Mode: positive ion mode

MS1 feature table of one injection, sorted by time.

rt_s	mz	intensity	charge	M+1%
792	243.882	4.9e1	-	-
792	335.263	1.7e1	-	-
793	141.957	7.2e1	-	-
793	284.909	2.1e1	-	-
793	101.506	1.6e1	-	-
794	282.915	1.5e1	-	-
794	141.985	3.7e1	-	-
795	182.968	6.2e1	-	-
796	417.240	5.9e1	-	-
796	145.952	2.1e1	-	-
796	184.984	7.0e1	-	-
796	140.955	2.2e1	-	-
797	113.015	3.8e1	-	-
797	489.165	2.0e1	-	-
798	435.246	3.2e1	-	-
798	243.883	5.2e1	-	-
798	115.963	3.9e1	-	-
798	263.231	2.2e1	-	-
799	117.960	1.8e1	-	-
799	417.235	5.7e1	-	-
799	100.010	2.5e1	-	-
800	186.977	4.8e1	-	-
800	165.988	3.0e1	-	-
800	491.167	2.4e1	-	-
800	137.962	1.6e1	-	-
801	184.984	7.3e1	-	-
801	435.252	3.8e1	-	-
801	142.991	2.0e1	-	-
801	489.176	1.8e1	-	-
804	241.884	4.0e1	-	-
804	101.008	1.6e1	-	-
805	143.960	6.4e1	-	-
805	417.240	4.2e1	-	-
805	263.244	1.6e1	-	-
806	154.968	3.2e1	-	-
807	141.969	8.1e1	-	-
807	186.973	3.3e1	-	-
807	245.882	1.6e1	-	-
808	639.123	4.5e1	-	-
808	918.522	1.8e1	-	-
809	685.112	2.2e1	-	-
809	524.373	1.6e1	-	-
809	111.117	1.8e1	-	-
810	780.307	4.2e1	-	-
810	1049.417	1.9e1	-	-
810	247.050	1.6e1	-	-
810	491.276	6.3e1	-	-
810	510.223	5.3e1	-	-
810	473.266	5.0e1	-	-
810	917.514	4.8e1	-	-
810	991.534	3.6e1	-	-
810	948.531	3.6e1	-	-
811	300.974	8.3e1	-	-
811	291.606	5.7e1	-	-
811	528.324	5.5e1	-	-
811	580.212	4.6e1	-	-
811	1505.726	4.6e1	1	49
811	779.314	4.2e1	2	64
811	269.091	3.1e1	-	-
811	289.610	2.4e1	2	37
811	145.955	2.2e1	-	-
811	710.198	2.1e1	-	-
811	641.091	1.6e1	-	-
811	693.185	1.5e1	-	-
811	512.223	8.2e1	2	49
811	1019.450	7.5e1	1	67
811	304.973	7.2e1	-	-
811	987.507	6.6e1	1	49
811	269.096	5.1e1	-	-
811	1504.699	4.1e1	-	-
811	514.309	3.9e1	-	-
811	539.688	3.7e1	-	-
811	537.689	3.4e1	-	-
811	543.190	3.2e1	-	-
811	780.823	3.0e1	2	140
811	1121.368	2.5e1	-	-
811	1501.677	2.1e1	-	-
811	1123.359	2.0e1	-	-
811	1083.340	1.6e1	-	-
811	809.274	1.5e1	-	-
812	271.090	6.4e1	-	-
812	491.268	6.1e1	-	-
812	1503.715	5.5e1	-	-
812	991.552	3.9e1	-	-
812	510.720	2.3e1	-	-
812	509.728	1.9e1	-	-
812	271.094	7.3e1	-	-
812	948.517	4.1e1	-	-
812	492.279	2.3e1	-	-
812	535.189	1.5e1	-	-
813	141.959	4.5e1	-	-
813	538.688	2.5e1	-	-
813	485.273	2.5e1	-	-
813	532.181	1.9e1	-	-
813	336.325	5.2e1	-	-
813	291.106	4.8e1	-	-
813	782.304	1.9e1	-	-
813	344.003	1.8e1	-	-
814	300.977	8.1e1	-	-
814	542.179	3.9e1	-	-
814	639.117	3.7e1	-	-
814	537.677	3.1e1	-	-
814	101.072	1.9e1	-	-
814	443.330	2.9e1	-	-
814	474.267	1.7e1	-	-
815	337.278	8.2e1	-	-
815	512.228	5.5e1	-	-
815	641.119	2.9e1	-	-
815	779.823	1.9e1	-	-
815	299.970	1.6e1	-	-
815	580.197	3.6e1	-	-
816	270.600	3.9e1	-	-
816	417.240	3.0e1	-	-
816	111.117	1.5e1	-	-
816	624.207	1.9e1	-	-
817	158.962	2.4e1	-	-
817	540.682	2.1e1	-	-
817	687.110	1.7e1	-	-
817	491.266	3.7e1	-	-
818	639.112	3.0e1	-	-
818	154.973	3.0e1	-	-
818	269.093	2.2e1	-	-
819	337.274	6.1e1	-	-
819	536.191	4.0e1	-	-
819	506.242	2.8e1	-	-
819	137.965	2.0e1	-	-
820	143.959	5.4e1	-	-
820	158.967	2.2e1	-	-
821	100.013	2.0e1	-	-
821	141.966	7.2e1	-	-
822	834.602	2.1e1	-	-
824	277.217	6.2e1	-	-
824	284.910	2.7e1	-	-
825	143.963	5.6e1	-	-
825	607.255	3.3e1	-	-
825	541.192	2.3e1	-	-
825	101.069	2.1e1	-	-
825	639.131	1.5e1	-	-
826	100.011	2.8e1	-	-
826	140.952	1.8e1	-	-
827	154.974	3.1e1	-	-
827	399.302	2.2e1	-	-
827	182.966	6.4e1	-	-
828	417.237	2.6e1	-	-
828	158.962	2.3e1	-	-
828	113.968	3.4e1	-	-
829	482.411	1.8e1	-	-
829	525.383	2.9e1	-	-
829	447.255	2.8e1	-	-
829	242.889	1.6e1	-	-
829	101.507	1.6e1	-	-
830	473.339	2.1e1	-	-
831	143.960	7.5e1	-	-
831	243.883	5.0e1	-	-
831	241.885	4.6e1	-	-
831	145.955	3.4e1	-	-
831	429.318	3.1e1	-	-
831	144.980	2.0e1	-	-
831	313.898	1.6e1	-	-
832	154.967	2.4e1	-	-
832	702.539	1.6e1	-	-
832	408.361	3.2e1	-	-
833	184.987	7.8e1	-	-
833	141.959	6.0e1	-	-
833	113.016	3.9e1	-	-
833	452.388	2.3e1	-	-
834	311.255	4.6e1	-	-
834	101.073	2.1e1	-	-
835	223.987	3.6e1	-	-
836	182.966	6.4e1	-	-
836	243.881	5.9e1	-	-
836	165.987	2.3e1	-	-
837	140.994	5.3e1	-	-
837	241.883	4.2e1	-	-
838	101.070	1.8e1	-	-
838	141.958	4.9e1	-	-
839	154.972	3.0e1	-	-
839	101.508	1.9e1	-	-
839	140.955	1.8e1	-	-
840	115.966	3.8e1	-	-
840	286.901	1.8e1	-	-
841	184.983	7.8e1	-	-
841	352.319	2.1e1	-	-
841	570.465	1.8e1	-	-
842	165.984	2.5e1	-	-
842	795.548	1.5e1	-	-
844	417.241	2.4e1	-	-
844	125.966	1.6e1	-	-
844	795.548	1.5e1	-	-
844	399.303	1.5e1	-	-
845	142.988	2.2e1	-	-
845	445.116	4.7e1	-	-
845	263.237	2.0e1	-	-
845	443.323	1.8e1	-	-
846	154.968	2.1e1	-	-
847	165.988	3.3e1	-	-
847	284.914	2.7e1	-	-
848	182.967	5.8e1	-	-
848	101.009	1.8e1	-	-
849	332.143	5.8e1	-	-
